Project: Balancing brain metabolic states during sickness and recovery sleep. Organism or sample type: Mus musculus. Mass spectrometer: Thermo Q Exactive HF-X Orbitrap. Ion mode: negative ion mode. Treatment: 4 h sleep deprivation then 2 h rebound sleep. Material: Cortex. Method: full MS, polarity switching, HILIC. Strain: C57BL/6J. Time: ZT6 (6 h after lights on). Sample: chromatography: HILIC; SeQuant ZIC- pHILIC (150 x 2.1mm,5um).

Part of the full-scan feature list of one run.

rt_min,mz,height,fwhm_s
23.72,93.0344,4.0e6,15
23.76,87.0450,3.5e6,11
23.76,123.0215,3.4e5,23
23.78,106.0409,1.3e6,5
23.78,84.0090,1.2e6,19
23.78,85.0294,7.6e5,23
23.81,121.0293,4.0e6,8
23.81,166.9935,1.0e6,13
23.83,106.0409,2.8e6,18
23.85,255.2328,2.9e6,27
23.87,115.0399,9.1e5,61
23.91,93.0345,3.9e6,9
23.95,128.0352,4.5e6,6
23.95,91.0300,3.3e5,17
23.97,165.0407,7.3e5,31
23.99,128.0352,4.9e6,5
23.99,93.0345,3.9e6,13
23.99,85.0294,7.9e5,15
23.99,123.0215,3.9e5,13
24.00,112.0515,1.4e6,14
24.00,78.9590,4.1e5,81
24.02,84.0090,1.3e6,31
24.04,109.0406,1.1e6,6
24.04,107.0362,1.0e6,5
24.04,121.0518,4.7e5,5
24.04,132.0566,4.3e5,6
24.04,148.0515,3.8e5,5
24.04,163.0622,3.6e5,9
24.04,136.0514,3.6e5,5
24.04,134.0359,3.3e5,5
24.04,122.0358,3.0e5,5
24.06,87.0450,3.6e6,14
24.06,126.0307,7.0e5,22
24.08,174.0406,2.9e6,26
24.14,128.0352,4.8e6,14
24.14,87.0450,3.4e6,5
24.14,165.0407,6.9e5,5
24.18,93.0345,3.8e6,10
24.18,112.0515,1.3e6,7
24.18,106.0409,1.2e6,9
24.21,165.0407,7.2e5,8
24.25,123.0215,4.1e5,18
24.27,91.0220,4.8e6,11
24.27,128.0352,4.6e6,19
24.27,101.0607,4.2e6,14
24.27,121.0294,4.1e6,24
24.27,87.0451,3.6e6,16
24.27,255.2329,3.0e6,43
24.27,174.0406,2.7e6,11
24.27,96.9695,1.9e6,67
24.29,138.0195,3.6e6,78
24.29,85.0294,7.9e5,15
24.31,76.9700,3.3e5,27
24.33,126.0307,6.7e5,93
24.35,174.0406,2.8e6,32
24.35,166.9935,9.7e5,5
24.37,107.0362,5.8e5,7
24.41,106.0409,1.9e6,9
24.42,76.9700,3.3e5,15
24.48,85.0294,7.9e5,13
24.48,165.0407,7.8e5,16
24.50,112.0515,1.4e6,22
24.54,93.0345,4.0e6,5
24.56,121.0294,4.0e6,16
24.56,123.0215,4.7e5,10
24.58,93.0345,3.9e6,9
24.63,101.0607,4.1e6,18
24.65,128.0352,4.6e6,27
24.65,166.9935,1.1e6,24
24.65,151.0399,6.5e5,97
24.67,91.0220,4.7e6,25
24.67,93.0345,4.1e6,8
24.67,87.0451,3.5e6,17
24.67,85.0294,7.7e5,27
24.71,112.0515,1.3e6,27
24.73,91.0221,4.3e6,7
24.75,121.0294,3.9e6,8
24.75,106.0410,3.5e6,8
24.75,132.0566,3.8e5,6
24.81,129.0920,2.4e6,8
24.81,116.9284,7.5e5,56
24.81,123.0215,4.3e5,21
24.83,87.0451,3.5e6,11
24.83,151.0399,6.3e5,15
24.83,76.9700,3.5e5,29
24.86,91.0220,4.6e6,3
24.86,107.0362,6.1e5,6
24.86,121.0518,3.6e5,7
24.86,82.0410,3.3e5,7
24.88,73.0295,2.8e6,5
24.90,115.0764,4.5e6,8
24.90,166.9936,9.8e5,7
24.98,121.0294,4.2e6,26
24.98,165.0407,8.3e5,27
25.00,101.0607,4.4e6,11
25.00,106.0410,2.9e6,10
25.02,138.0195,3.5e6,29
25.02,129.0920,2.5e6,18
25.02,84.0090,1.3e6,42
25.03,93.0345,4.2e6,7
25.03,128.0352,4.2e6,8
25.03,143.1076,3.6e6,18
25.03,174.0406,2.6e6,26
25.03,151.0399,6.0e5,13
25.11,101.0607,4.4e6,13
25.13,165.0407,7.7e5,13
25.15,101.0607,4.1e6,5
25.15,107.0362,1.4e6,5
25.15,109.0406,1.3e6,5
25.15,112.0515,1.3e6,15
25.15,121.0518,6.0e5,5
25.15,132.0566,5.2e5,5
25.15,122.0358,5.0e5,5
25.15,148.0515,4.9e5,5
25.15,136.0515,4.5e5,5
25.15,163.0622,4.1e5,5
25.15,134.0359,4.0e5,5
25.15,91.0300,3.7e5,6
25.15,145.0518,3.5e5,13
25.15,120.0566,3.0e5,5
25.21,166.9935,9.8e5,15
25.23,255.2329,3.2e6,42
25.23,76.9700,3.6e5,9
25.24,91.0300,4.5e5,11
25.26,87.0451,3.5e6,5
25.28,93.0345,4.3e6,7
25.28,128.0352,4.2e6,21
25.28,121.0294,4.0e6,6
25.28,138.0195,3.3e6,14
25.34,121.0294,4.1e6,11
25.34,85.0294,7.9e5,5
25.38,107.0362,7.7e5,13
25.38,132.0565,5.6e5,10
25.40,93.0345,4.3e6,10
25.40,138.0195,3.4e6,5
25.42,123.0215,4.6e5,38
25.45,106.0409,4.2e6,17
25.45,73.0294,3.7e6,24
25.45,91.0300,4.6e5,8
25.47,101.0607,4.6e6,10
25.47,219.1753,4.2e6,86
25.47,143.1076,3.8e6,24
25.47,87.0451,3.7e6,8
25.47,174.0406,2.5e6,16
25.47,112.0515,1.2e6,13
25.47,166.9935,1.0e6,16
25.47,85.0294,7.6e5,10
25.47,76.9700,3.7e5,9
25.49,93.0345,4.2e6,5
25.51,73.0294,3.8e6,18
25.51,112.9855,7.7e5,35
25.55,73.0294,3.5e6,6
25.55,165.0406,7.9e5,13
25.57,93.0345,4.2e6,5
25.57,129.0919,2.7e6,35
25.57,112.0515,1.2e6,8
25.61,84.0089,1.1e6,3
25.62,87.0450,3.8e6,9
25.64,101.0606,4.5e6,10
25.64,96.9694,1.9e6,14
25.64,112.9854,8.2e5,3
25.64,123.0213,4.7e5,17
25.66,143.1075,3.6e6,10
25.66,112.0514,1.1e6,8
25.68,93.0344,4.5e6,9
25.68,107.0361,3.9e5,13
25.74,93.0344,4.1e6,6
25.76,166.9933,1.0e6,16
25.78,165.0405,8.0e5,8
25.80,128.0350,4.0e6,9
25.80,143.1074,3.5e6,7
25.82,112.0513,1.1e6,5
25.83,76.9698,3.8e5,9
25.89,93.0343,4.5e6,14
25.89,166.9932,1.1e6,7
25.91,87.0449,3.8e6,19
25.91,112.0513,1.1e6,7
